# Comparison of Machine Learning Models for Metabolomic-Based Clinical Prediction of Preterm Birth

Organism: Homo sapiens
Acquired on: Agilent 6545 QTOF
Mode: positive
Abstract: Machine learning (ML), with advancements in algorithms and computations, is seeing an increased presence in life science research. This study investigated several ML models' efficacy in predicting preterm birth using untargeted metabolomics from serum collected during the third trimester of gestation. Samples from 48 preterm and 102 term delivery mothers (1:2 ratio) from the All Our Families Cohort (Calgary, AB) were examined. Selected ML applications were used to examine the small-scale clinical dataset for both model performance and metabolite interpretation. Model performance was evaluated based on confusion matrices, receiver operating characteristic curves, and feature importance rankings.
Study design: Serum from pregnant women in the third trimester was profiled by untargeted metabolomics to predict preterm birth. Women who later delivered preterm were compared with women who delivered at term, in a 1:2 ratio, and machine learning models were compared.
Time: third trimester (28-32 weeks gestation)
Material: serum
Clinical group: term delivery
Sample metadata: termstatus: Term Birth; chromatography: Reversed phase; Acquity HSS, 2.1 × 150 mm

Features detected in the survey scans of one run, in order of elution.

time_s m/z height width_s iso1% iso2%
433 466.314 2.5e3 4 29 -
433 535.286 1.2e3 5 29 -
433 285.166 9.1e2 8 - -
434 365.155 8.4e2 8 - -
434 138.549 8.0e2 2 - -
434 252.634 7.7e2 3 - -
434 181.085 3.5e3 4 12 -
434 223.096 3.1e3 3 16 -
434 488.298 2.5e3 4 28 -
434 543.323 1.5e3 9 52 -
434 565.337 9.9e2 10 70 -
434 263.088 7.8e2 4 - -
434 277.104 1.0e3 4 - -
434 422.185 8.5e2 4 - -
434 195.137 8.2e2 6 - -
434 329.170 8.0e2 5 - -
435 391.207 2.1e3 4 23 -
435 339.176 1.9e3 6 20 -
435 313.160 1.7e3 4 - -
435 253.140 9.9e2 7 - -
435 358.180 8.1e2 3 - -
435 309.166 4.7e3 4 15 -
435 531.282 1.5e3 3 26 -
435 253.104 1.4e3 4 - -
435 367.176 8.3e2 2 - -
436 219.159 5.7e3 3 10 -
436 345.223 5.7e3 7 - -
436 127.112 4.9e3 4 9 -
436 57.069 1.9e3 6 - -
436 313.096 1.8e3 5 - -
436 375.220 1.8e3 3 32 -
436 233.114 1.5e3 5 - -
436 109.101 1.2e3 5 - -
436 230.143 1.1e3 3 - -
436 490.220 1.1e3 3 33 -
436 587.349 9.7e2 7 53 -
436 397.182 7.7e2 5 - -
436 246.119 7.7e2 3 - -
436 131.001 6.1e3 5 - -
436 241.140 4.7e3 4 13 -
436 320.100 3.5e3 4 15 -
436 521.262 2.0e3 3 17 -
436 411.197 1.1e3 6 31 -
436 270.167 8.8e2 3 - -
436 538.252 7.5e2 4 - -
436 190.000 7.4e2 4 - -
436 172.028 3.3e3 4 - -
436 188.000 1.9e3 4 - -
436 255.117 1.4e3 4 - -
436 170.083 1.2e3 5 - -
436 248.117 9.2e2 3 - -
437 150.072 1.6e3 5 19 -
437 327.141 8.2e2 7 - -
437 386.252 2.3e3 3 26 -
437 342.151 1.1e3 3 27 -
437 249.109 4.0e3 4 - -
437 157.083 9.7e2 9 - -
437 208.169 9.2e2 4 - -
437 462.260 8.3e2 10 - -
437 191.104 8.2e2 4 - -
438 440.248 1.1e3 10 30 -
438 418.234 9.5e2 9 44 -
438 265.176 3.8e3 7 19 -
438 410.288 9.8e2 3 38 -
439 433.275 5.2e3 10 - -
439 295.069 2.9e3 3 12 -
439 321.166 1.6e3 6 - -
439 247.130 3.7e3 3 13 -
439 428.320 8.1e2 9 - -
440 158.962 4.0e3 89 - -
440 219.098 1.1e3 4 - -
440 346.225 9.5e2 10 - -
440 477.301 3.3e3 9 19 -
440 186.956 1.1e3 8 - -
440 434.278 9.8e2 10 - -
440 484.273 7.7e2 10 49 -
440 423.197 2.3e3 5 26 -
440 101.950 1.4e3 10 - -
440 193.120 9.4e2 6 - -
441 213.146 5.4e3 4 11 -
441 329.194 2.1e3 4 19 -
441 96.960 9.4e2 13 - -
441 204.588 9.0e2 3 - -
441 565.353 1.1e3 11 - -
442 163.075 6.1e3 4 - -
442 159.554 1.8e3 4 18 -
442 499.234 1.8e3 2 26 -
442 105.033 1.6e3 4 - -
442 239.127 5.6e3 4 - -
442 323.079 1.2e3 4 - -
442 139.041 8.7e2 4 - -
442 390.249 3.4e3 4 21 -
442 355.210 2.7e3 3 21 -
442 206.088 1.7e3 3 31 -
443 391.208 2.5e3 4 22 -
443 199.180 1.8e3 4 - -
443 271.049 1.2e3 3 - -
443 169.053 1.1e3 3 - -
443 296.255 9.8e2 4 - -
443 221.161 9.6e2 4 - -
443 311.182 3.1e3 5 21 -
443 69.994 1.7e3 13 - -
443 243.054 1.3e3 3 - -
443 216.097 1.3e3 3 22 -
443 91.504 1.2e3 47 - -
443 210.079 9.4e2 3 - -
443 355.143 8.8e2 2 - -
443 307.113 8.4e2 4 - -
443 90.507 2.9e3 64 - -
444 158.153 8.8e2 3 - -
444 239.103 9.8e2 3 - -
444 402.169 7.4e2 2 - -
444 205.143 8.0e2 3 - -
444 283.187 7.7e2 4 - -
444 301.284 7.4e2 3 - -
445 309.128 5.9e3 6 14 -
445 237.109 1.4e3 12 - -
445 230.247 1.3e3 4 - -
445 299.145 9.8e2 6 - -
445 263.122 3.5e3 8 - -
445 278.172 1.1e3 4 - -
445 367.172 2.7e3 5 20 -
445 109.101 2.0e3 7 - -
446 357.192 1.6e3 3 40 -
446 223.049 1.3e3 4 - -
446 191.996 1.0e3 5 - -
446 318.166 8.8e2 4 - -
446 459.291 5.0e3 4 20 -
446 371.098 4.0e3 5 14 -
446 240.129 3.8e3 4 24 -
446 230.143 3.6e3 5 34 -
446 188.000 3.4e3 7 - -
446 248.117 3.3e3 4 30 -
446 183.069 3.2e3 4 - -
446 388.088 2.4e3 4 - -
446 475.256 2.1e3 4 20 -
446 453.207 1.5e3 4 25 -
446 456.282 1.2e3 3 56 -
446 606.238 8.4e2 4 - -
446 226.950 8.4e2 5 - -
446 145.122 7.7e2 4 - -
446 339.218 5.4e3 3 48 -
446 349.204 4.9e3 4 32 -
446 481.274 4.1e3 4 18 -
446 107.966 2.7e3 5 - -
446 355.195 2.5e3 3 33 -
446 325.092 1.8e3 5 - -
446 365.124 1.8e3 4 20 54
446 356.194 1.8e3 4 43 -
446 512.202 1.6e3 4 32 -
446 259.137 1.4e3 3 - -
446 482.738 1.3e3 4 69 -
446 373.663 1.3e3 4 75 -
446 243.941 1.2e3 4 - -
446 364.117 1.1e3 7 - -
446 359.182 1.0e3 10 - -
446 321.083 1.0e3 5 - -
446 488.225 9.9e2 4 33 -
446 511.233 9.8e2 4 - -
446 376.183 8.6e2 4 - -
446 525.254 7.8e2 4 - -
446 393.079 7.5e2 5 - -
447 190.000 2.4e3 6 - -
447 350.219 1.9e3 3 38 -
447 257.106 1.8e3 5 - -
447 366.181 1.5e3 5 - -
447 405.077 1.3e3 6 - -
447 377.191 1.1e3 7 - -
447 247.120 5.0e3 4 34 -
447 369.188 1.8e3 9 - -
447 319.082 1.5e3 6 - -
447 401.219 9.2e2 5 - -
447 276.156 5.8e3 3 13 -
447 57.069 3.2e3 9 - -
447 231.143 7.7e2 3 - -
447 574.173 7.4e2 5 - -
448 290.268 2.2e3 4 20 -
448 353.190 1.4e3 11 29 -
448 313.096 1.1e3 9 - -
448 172.028 4.0e3 9 11 -
448 175.080 9.8e2 10 - -
448 112.990 8.7e2 9 - -
449 245.114 4.6e3 4 - -
449 170.083 1.9e3 9 - -
449 289.140 1.8e3 4 - -
449 129.057 1.2e3 9 - -
449 185.153 1.1e3 5 - -
449 349.158 2.9e3 6 19 -
449 392.728 1.9e3 4 61 -
449 369.223 1.8e3 3 18 -
449 313.197 1.5e3 6 19 -
449 292.189 1.4e3 4 - -
449 387.233 1.3e3 8 - -
449 255.156 8.3e2 4 - -
449 150.072 3.6e3 9 - -
449 355.171 1.6e3 5 - -
449 343.206 1.2e3 7 - -
449 155.106 9.4e2 4 - -
449 400.169 8.3e2 3 - -
449 283.653 7.5e2 5 - -
450 409.182 2.1e3 5 21 -
450 293.171 2.1e3 9 - -
450 310.200 1.9e3 4 22 -
450 293.135 1.9e3 7 - -
450 211.168 1.0e3 4 - -
450 280.188 8.6e2 3 - -
450 318.075 1.9e3 9 - -
450 359.202 1.8e3 5 30 -
450 315.177 1.6e3 7 23 -
450 303.155 1.3e3 5 - -
450 394.184 1.0e3 12 - -
450 259.133 1.4e3 4 - -
450 261.145 1.4e3 8 - -
450 365.155 9.4e2 7 - -
450 431.259 8.8e2 8 - -
450 299.181 7.8e2 6 - -
451 311.146 1.0e3 8 - -
451 295.187 9.2e2 8 - -
451 221.114 9.1e2 7 - -
451 263.161 5.8e3 4 15 -
451 261.169 2.5e3 4 19 -
451 229.142 1.2e3 3 - -
451 481.814 9.0e2 10 - -
452 243.158 4.8e3 3 15 -
452 403.228 1.4e3 8 30 -
452 813.516 9.9e2 10 45 -
452 163.112 9.1e2 4 - -
452 484.292 3.8e3 9 15 -
452 211.131 2.4e3 4 - -
453 288.252 1.9e3 3 - -
453 594.357 1.2e3 10 70 -
453 462.279 4.3e3 10 47 -
453 440.265 4.2e3 10 42 -
453 506.305 3.4e3 9 45 -
453 233.105 3.1e3 3 - -
453 528.318 2.6e3 9 20 -
453 473.300 8.3e2 10 52 -
453 418.252 4.0e3 9 46 -
453 396.239 3.3e3 9 13 -
453 550.331 2.2e3 10 - -
453 484.793 1.8e3 9 - -
453 503.827 8.5e2 9 - -
453 309.144 2.0e3 4 - -
453 725.463 1.8e3 10 31 -
453 572.344 1.6e3 9 63 -
453 367.210 1.4e3 5 - -
453 459.801 1.0e3 8 - -
453 272.258 8.0e2 4 - -
453 415.775 7.8e2 9 54 -
453 283.116 7.7e2 2 - -
453 441.268 7.4e2 8 - -
454 393.187 2.6e3 4 - -
454 681.437 2.1e3 9 - -
454 769.490 1.3e3 10 41 -
454 528.820 1.4e3 10 - -
454 437.788 8.8e2 10 - -
454 616.369 7.9e2 9 - -
454 550.833 1.1e3 10 - -
454 219.135 1.1e3 7 - -
454 451.228 1.0e3 4 - -
454 212.088 8.0e2 4 - -
454 525.840 7.4e2 10 - -
455 396.741 1.4e3 10 - -
455 149.023 7.8e2 3 - -
455 259.093 3.2e3 4 - -
455 302.213 2.2e3 3 - -
455 374.226 1.8e3 10 - -
455 361.197 1.6e3 16 30 -
455 329.157 8.3e2 5 - -
455 451.287 7.6e2 10 - -
455 682.439 7.5e2 9 - -
456 593.385 1.1e3 9 - -
456 637.411 1.8e3 10 - -
456 136.059 1.2e3 4 - -
456 91.054 8.6e2 4 - -
456 239.125 4.9e3 4 12 -
456 405.250 1.7e3 3 32 -
456 139.111 8.7e2 5 - -
457 423.197 5.0e3 4 21 -
457 148.562 2.1e3 3 - -
457 199.132 1.7e3 4 - -
457 383.202 9.9e2 15 - -
457 255.090 8.3e2 3 - -
457 301.139 1.0e3 4 - -
457 491.281 8.9e2 16 39 -
458 281.135 2.4e3 7 18 -
458 289.176 1.1e3 5 - -
458 185.153 8.0e2 4 - -
458 397.181 7.7e2 12 - -
458 245.097 7.4e2 4 - -
458 288.289 9.6e2 4 - -
458 369.225 8.8e2 4 - -
459 409.218 3.4e3 5 21 -
459 335.182 2.7e3 4 21 -
459 89.507 2.3e3 89 - -
459 505.332 1.4e3 7 - -
459 172.169 1.3e3 4 - -
459 345.202 1.8e3 6 19 -
460 244.262 2.0e3 4 20 -
460 286.143 2.1e3 3 24 -
460 249.109 1.4e3 4 - -
460 447.255 1.0e3 16 - -
460 469.268 8.8e2 10 - -
461 98.096 2.0e3 3 - -
461 186.091 1.5e3 7 - -
461 203.088 1.0e3 3 - -
461 333.225 9.7e2 4 - -
461 425.242 7.7e2 12 - -
461 182.575 4.6e3 3 23 -
461 267.158 4.6e3 4 16 -
461 383.166 8.4e2 7 - -
461 329.133 1.3e3 4 18 -
462 198.185 8.3e2 4 - -
462 343.294 3.7e3 3 19 -
462 289.140 3.2e3 4 16 -
462 206.117 8.8e2 4 - -
462 203.104 2.4e3 3 14 -
462 411.198 7.4e2 4 - -
463 68.993 1.8e3 74 - -
463 181.122 1.6e3 3 - -
463 241.176 8.3e2 3 - -
463 285.257 5.4e3 3 18 -
463 279.156 3.0e3 5 17 -
463 268.188 2.3e3 9 - -
463 519.291 1.3e3 3 40 -
463 253.140 1.2e3 5 - -
463 395.202 1.1e3 6 - -
463 231.062 1.1e3 4 - -
463 229.199 1.0e3 8 - -
463 263.124 1.0e3 9 - -
464 297.130 2.1e3 4 18 -
464 237.145 1.9e3 10 18 -
464 471.218 1.4e3 3 28 -
465 271.189 5.8e3 3 13 -
465 164.077 1.4e3 4 - -
465 355.171 1.1e3 5 - -
465 289.200 6.0e3 3 14 -
465 208.133 2.3e3 4 - -
465 333.164 1.7e3 5 - -
465 184.590 2.1e3 4 20 -
465 365.192 1.2e3 4 - -
466 329.194 1.4e3 4 - -
466 302.267 9.8e2 4 - -
466 180.102 8.1e2 5 - -
466 441.207 7.6e2 5 - -
467 347.145 1.1e3 4 28 -
467 250.143 9.0e2 11 - -
467 323.182 8.9e2 5 - -
467 363.213 8.4e2 10 - -
468 255.167 2.5e3 4 11 -
468 316.187 8.6e2 5 - -
469 172.169 2.4e3 4 13 -
469 235.130 1.6e3 13 16 -
469 132.003 2.6e3 87 - -
469 281.171 1.8e3 13 21 -
469 313.195 8.1e2 5 - -
470 313.161 3.0e3 4 15 -
470 283.151 2.1e3 8 - -
470 244.262 2.0e3 4 18 -
470 208.064 1.2e3 3 - -
470 405.187 1.5e3 4 21 -
471 119.067 8.9e2 4 - -
471 147.030 1.1e3 130 - -
471 667.418 8.8e2 13 - -
471 180.136 3.1e3 4 - -
471 253.177 1.6e3 4 - -
471 343.187 8.7e2 17 - -
472 304.283 4.6e3 3 - -
472 251.124 2.6e3 5 14 -
472 393.187 2.0e3 4 23 -
472 250.114 1.8e3 4 29 -
472 601.365 1.6e3 10 26 -
472 443.262 7.8e2 4 - -
472 335.181 2.0e3 5 22 -
472 247.166 1.8e3 4 - -
472 265.176 1.5e3 13 - -
472 461.272 1.0e3 4 - -
472 579.364 3.0e3 11 24 -
472 209.114 1.2e3 10 - -
472 257.173 7.9e2 4 - -
473 381.187 4.6e3 4 17 -
473 411.197 2.7e3 4 23 -
473 293.135 1.8e3 5 14 -
473 623.390 1.8e3 12 26 -
473 579.853 1.1e3 11 - -
473 200.164 1.1e3 4 - -
473 601.866 1.0e3 10 - -
473 486.362 8.5e2 11 - -
473 377.191 8.3e2 7 30 -
473 535.339 4.9e3 11 22 -
474 442.335 9.1e2 10 - -
474 510.834 7.7e2 12 - -
474 359.239 4.4e3 11 - -
474 535.827 1.6e3 11 - -
474 557.339 2.6e3 9 56 -
474 186.956 1.5e3 129 - -
475 322.200 2.2e3 4 22 -
475 491.801 1.9e3 9 - -
475 513.313 3.3e3 11 52 -
475 357.166 1.6e3 4 20 -
